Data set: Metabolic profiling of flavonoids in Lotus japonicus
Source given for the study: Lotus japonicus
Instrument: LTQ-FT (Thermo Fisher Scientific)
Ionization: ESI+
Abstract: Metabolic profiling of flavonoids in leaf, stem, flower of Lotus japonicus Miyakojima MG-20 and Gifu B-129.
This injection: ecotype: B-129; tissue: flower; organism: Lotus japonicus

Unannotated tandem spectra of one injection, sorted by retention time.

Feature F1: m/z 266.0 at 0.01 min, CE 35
249.0 / 100

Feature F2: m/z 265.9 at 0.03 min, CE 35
249.0 / 100

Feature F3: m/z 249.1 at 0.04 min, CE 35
231.1 / 5
175.1 / 5
174.2 / 6
173.0 / 100
117.1 / 13
115.0 / 31
101.1 / 6

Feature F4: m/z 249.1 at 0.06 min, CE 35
230.9 / 4
175.0 / 6
174.0 / 4
173.0 / 100
117.0 / 14
115.0 / 32
101.0 / 7

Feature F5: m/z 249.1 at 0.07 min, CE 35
231.2 / 5
175.0 / 8
174.0 / 3
173.0 / 100
117.0 / 12
114.9 / 30
101.0 / 6

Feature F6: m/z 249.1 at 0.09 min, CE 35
231.2 / 5
175.0 / 6
173.0 / 100
117.0 / 12
115.0 / 30
101.0 / 6

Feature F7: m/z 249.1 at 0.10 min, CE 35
230.9 / 4
175.1 / 5
174.2 / 3
173.0 / 100
117.1 / 9
115.0 / 30
101.0 / 5

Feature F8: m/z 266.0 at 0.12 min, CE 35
249.0 / 100

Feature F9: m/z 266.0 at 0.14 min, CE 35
249.1 / 100

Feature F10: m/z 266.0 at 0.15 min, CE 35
249.1 / 100

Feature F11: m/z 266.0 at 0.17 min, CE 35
249.1 / 100

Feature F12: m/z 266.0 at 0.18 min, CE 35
249.1 / 100

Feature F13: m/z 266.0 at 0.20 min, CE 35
249.1 / 100

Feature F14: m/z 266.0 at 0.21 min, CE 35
249.1 / 100

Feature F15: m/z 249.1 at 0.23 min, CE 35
231.2 / 4
174.9 / 6
174.0 / 3
173.0 / 100
117.1 / 11
115.0 / 31
101.0 / 6

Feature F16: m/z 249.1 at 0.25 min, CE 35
231.1 / 5
175.2 / 4
174.3 / 4
173.0 / 100
117.0 / 12
115.0 / 31
101.0 / 6

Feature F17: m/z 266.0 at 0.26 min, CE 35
249.0 / 100

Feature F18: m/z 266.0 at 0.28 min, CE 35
249.1 / 100

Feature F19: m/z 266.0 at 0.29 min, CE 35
249.0 / 100

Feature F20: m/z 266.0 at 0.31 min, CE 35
249.1 / 100

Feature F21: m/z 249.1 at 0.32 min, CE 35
230.9 / 5
175.1 / 8
174.0 / 6
173.0 / 100
117.1 / 12
115.0 / 30
100.9 / 5

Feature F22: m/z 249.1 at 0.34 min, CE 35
231.1 / 4
175.0 / 6
174.1 / 4
173.0 / 100
116.9 / 13
114.9 / 33
101.1 / 8

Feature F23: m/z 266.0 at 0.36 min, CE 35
249.2 / 100

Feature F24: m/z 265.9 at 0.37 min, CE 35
249.0 / 100

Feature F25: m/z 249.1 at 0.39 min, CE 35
231.0 / 4
175.1 / 5
174.2 / 5
173.0 / 100
117.1 / 10
115.0 / 30
101.0 / 6

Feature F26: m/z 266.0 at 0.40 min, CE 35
249.1 / 100

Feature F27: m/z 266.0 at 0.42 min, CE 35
249.1 / 100

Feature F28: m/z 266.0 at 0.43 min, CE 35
249.1 / 100

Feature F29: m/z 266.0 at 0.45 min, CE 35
249.1 / 100

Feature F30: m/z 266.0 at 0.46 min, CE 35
249.1 / 100

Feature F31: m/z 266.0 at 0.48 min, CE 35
249.1 / 100

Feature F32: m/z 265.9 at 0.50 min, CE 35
249.0 / 100

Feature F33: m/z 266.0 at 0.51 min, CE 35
249.0 / 100

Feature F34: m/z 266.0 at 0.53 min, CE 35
249.0 / 100

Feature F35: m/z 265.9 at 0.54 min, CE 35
249.1 / 100

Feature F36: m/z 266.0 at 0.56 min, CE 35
249.0 / 100

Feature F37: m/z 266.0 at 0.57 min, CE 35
249.0 / 100

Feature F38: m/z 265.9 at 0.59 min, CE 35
249.1 / 100

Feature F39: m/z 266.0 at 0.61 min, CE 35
249.0 / 100

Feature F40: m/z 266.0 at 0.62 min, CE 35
249.0 / 100

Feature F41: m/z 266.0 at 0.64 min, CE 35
249.1 / 100

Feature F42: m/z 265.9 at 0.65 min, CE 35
249.0 / 100

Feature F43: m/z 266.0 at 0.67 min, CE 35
249.0 / 100

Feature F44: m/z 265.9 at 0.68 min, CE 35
249.0 / 100

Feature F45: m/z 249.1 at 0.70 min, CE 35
175.1 / 6
174.2 / 4
173.0 / 100
117.1 / 12
115.0 / 29
101.0 / 5

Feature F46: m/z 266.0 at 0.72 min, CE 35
249.0 / 100

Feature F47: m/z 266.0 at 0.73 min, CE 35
249.0 / 100

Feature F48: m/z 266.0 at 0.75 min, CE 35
249.1 / 100

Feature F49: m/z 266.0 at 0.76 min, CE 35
249.1 / 100

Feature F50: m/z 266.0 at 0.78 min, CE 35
249.1 / 100

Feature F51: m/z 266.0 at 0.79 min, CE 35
249.0 / 100
